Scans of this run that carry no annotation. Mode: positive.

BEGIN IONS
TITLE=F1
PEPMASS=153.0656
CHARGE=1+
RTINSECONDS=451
125.064 100
136.010 91
135.043 63
111.139 18
93.064 12
109.102 12
95.093 9
121.013 7
97.067 6
83.113 5
110.119 4
122.034 3
108.107 2
123.079 2
END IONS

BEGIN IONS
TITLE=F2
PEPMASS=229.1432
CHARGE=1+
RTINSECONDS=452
211.132 100
147.093 40
129.089 35
193.104 12
111.085 6
141.144 5
83.107 4
197.104 3
187.136 2
101.087 2
END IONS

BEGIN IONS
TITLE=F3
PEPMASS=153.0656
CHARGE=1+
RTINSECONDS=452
136.045 100
125.100 96
135.107 73
107.104 18
111.089 18
93.076 14
109.065 9
121.059 6
95.131 6
122.102 5
81.067 5
83.114 5
110.072 4
108.110 3
END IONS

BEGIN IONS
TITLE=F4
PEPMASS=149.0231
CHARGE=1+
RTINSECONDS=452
121.047 100
131.075 21
117.043 12
107.125 9
119.027 5
93.106 4
END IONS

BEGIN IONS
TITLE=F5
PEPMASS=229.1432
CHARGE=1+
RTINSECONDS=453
211.150 100
147.070 41
129.084 32
193.128 12
111.099 6
141.081 5
88.126 5
197.014 4
187.133 3
201.152 2
END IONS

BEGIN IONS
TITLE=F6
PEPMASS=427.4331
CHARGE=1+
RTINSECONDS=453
339.714 100
396.111 30
413.414 10
END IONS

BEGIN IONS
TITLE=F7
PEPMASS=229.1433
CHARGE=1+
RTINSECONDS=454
211.103 100
147.064 39
129.074 31
193.095 11
111.100 5
141.091 4
83.118 4
88.083 3
197.107 3
185.126 2
END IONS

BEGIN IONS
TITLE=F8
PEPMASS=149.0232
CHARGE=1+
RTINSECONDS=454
121.087 100
131.090 21
117.041 13
119.032 4
END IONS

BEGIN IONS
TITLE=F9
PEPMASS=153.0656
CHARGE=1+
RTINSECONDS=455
136.019 100
125.080 67
135.082 49
111.094 11
107.055 9
109.058 7
95.057 6
122.085 4
121.051 3
110.063 2
83.081 2
END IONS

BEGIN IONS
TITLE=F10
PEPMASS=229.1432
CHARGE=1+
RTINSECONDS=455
211.165 100
147.067 38
129.099 32
193.119 12
111.078 6
141.087 4
197.029 3
101.049 3
END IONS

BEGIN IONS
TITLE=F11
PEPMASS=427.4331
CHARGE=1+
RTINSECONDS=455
395.753 100
339.725 97
394.808 16
413.404 10
357.444 9
338.767 3
END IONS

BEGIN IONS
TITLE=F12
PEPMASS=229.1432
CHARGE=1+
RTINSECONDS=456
211.119 100
147.053 39
129.076 31
193.108 11
111.077 5
88.107 4
83.110 4
141.095 4
197.138 3
187.081 2
101.088 2
END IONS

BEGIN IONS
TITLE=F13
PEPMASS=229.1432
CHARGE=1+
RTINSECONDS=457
211.178 100
147.098 42
129.084 31
193.156 11
111.149 6
141.167 5
197.147 2
END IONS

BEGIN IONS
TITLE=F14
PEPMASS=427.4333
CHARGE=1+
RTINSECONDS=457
339.729 100
395.576 78
396.186 27
413.537 10
394.571 10
357.482 10
END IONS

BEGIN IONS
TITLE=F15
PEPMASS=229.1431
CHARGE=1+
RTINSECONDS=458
211.134 100
147.062 41
129.043 31
193.093 11
111.114 6
83.110 5
141.120 4
88.110 4
197.052 4
187.118 2
185.043 2
END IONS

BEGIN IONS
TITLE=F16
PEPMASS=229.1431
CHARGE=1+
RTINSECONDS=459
211.114 100
147.082 42
129.064 33
193.128 12
111.050 6
197.064 5
83.113 5
88.125 4
187.107 3
101.088 3
END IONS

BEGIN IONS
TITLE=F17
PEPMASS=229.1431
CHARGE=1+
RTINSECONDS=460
211.145 100
147.070 40
129.088 32
193.124 12
111.135 6
141.135 4
197.073 3
101.137 3
185.075 2
END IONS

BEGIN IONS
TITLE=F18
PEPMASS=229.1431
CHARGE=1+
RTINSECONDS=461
211.095 100
147.044 39
129.061 34
193.087 12
111.022 6
141.081 5
197.132 4
88.103 3
101.108 3
187.133 2
185.096 2
END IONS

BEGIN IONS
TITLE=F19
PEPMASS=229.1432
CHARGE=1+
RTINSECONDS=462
211.139 100
147.062 38
129.072 32
193.114 12
111.076 7
141.094 4
197.081 3
88.124 3
187.126 3
182.972 2
END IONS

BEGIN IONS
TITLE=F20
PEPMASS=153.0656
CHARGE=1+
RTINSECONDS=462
136.035 100
125.075 26
135.082 18
111.143 5
107.062 5
93.089 3
109.090 3
END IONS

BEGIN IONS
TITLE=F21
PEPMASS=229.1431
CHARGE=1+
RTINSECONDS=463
211.165 100
147.071 40
129.075 31
193.112 11
111.105 6
141.104 4
197.053 4
201.139 2
END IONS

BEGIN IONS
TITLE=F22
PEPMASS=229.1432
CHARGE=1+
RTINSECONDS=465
211.097 100
147.067 38
129.080 33
193.119 11
111.072 7
197.113 4
141.098 4
88.079 3
101.059 3
201.068 2
END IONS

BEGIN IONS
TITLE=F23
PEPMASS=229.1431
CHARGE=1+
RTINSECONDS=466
211.152 100
147.077 38
129.079 33
193.108 11
111.090 5
88.103 4
197.034 3
141.122 3
185.143 2
183.101 2
END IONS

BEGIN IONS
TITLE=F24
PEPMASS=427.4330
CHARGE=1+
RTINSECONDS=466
339.732 100
395.995 61
395.282 56
413.445 9
338.821 3
END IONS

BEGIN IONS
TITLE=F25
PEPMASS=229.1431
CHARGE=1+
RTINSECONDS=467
211.107 100
147.037 42
129.063 34
193.091 11
111.069 6
141.086 5
83.058 4
88.116 4
197.029 3
187.126 2
201.089 2
END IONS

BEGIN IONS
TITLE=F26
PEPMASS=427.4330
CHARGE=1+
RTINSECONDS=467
339.721 100
396.177 27
413.411 9
END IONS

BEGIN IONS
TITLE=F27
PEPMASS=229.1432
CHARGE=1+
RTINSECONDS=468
211.143 100
147.077 39
129.090 33
193.158 13
111.111 6
197.032 5
141.139 4
185.112 2
END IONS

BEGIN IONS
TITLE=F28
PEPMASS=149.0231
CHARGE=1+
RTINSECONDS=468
121.011 100
117.015 21
131.095 18
107.079 12
119.043 6
93.117 5
END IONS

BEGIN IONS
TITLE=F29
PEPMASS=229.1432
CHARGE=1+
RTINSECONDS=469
211.126 100
147.085 40
129.103 32
193.122 12
111.109 5
141.109 4
197.148 4
187.110 2
201.091 2
183.101 2
END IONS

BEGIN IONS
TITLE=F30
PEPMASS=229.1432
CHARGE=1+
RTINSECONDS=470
211.163 100
147.059 38
129.086 33
193.130 11
111.090 6
197.089 4
88.117 3
187.152 2
END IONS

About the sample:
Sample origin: Homo sapiens
MS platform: LTQ Orbitrap Velos (Thermo Scientific)
Material: maternal plasma
Title: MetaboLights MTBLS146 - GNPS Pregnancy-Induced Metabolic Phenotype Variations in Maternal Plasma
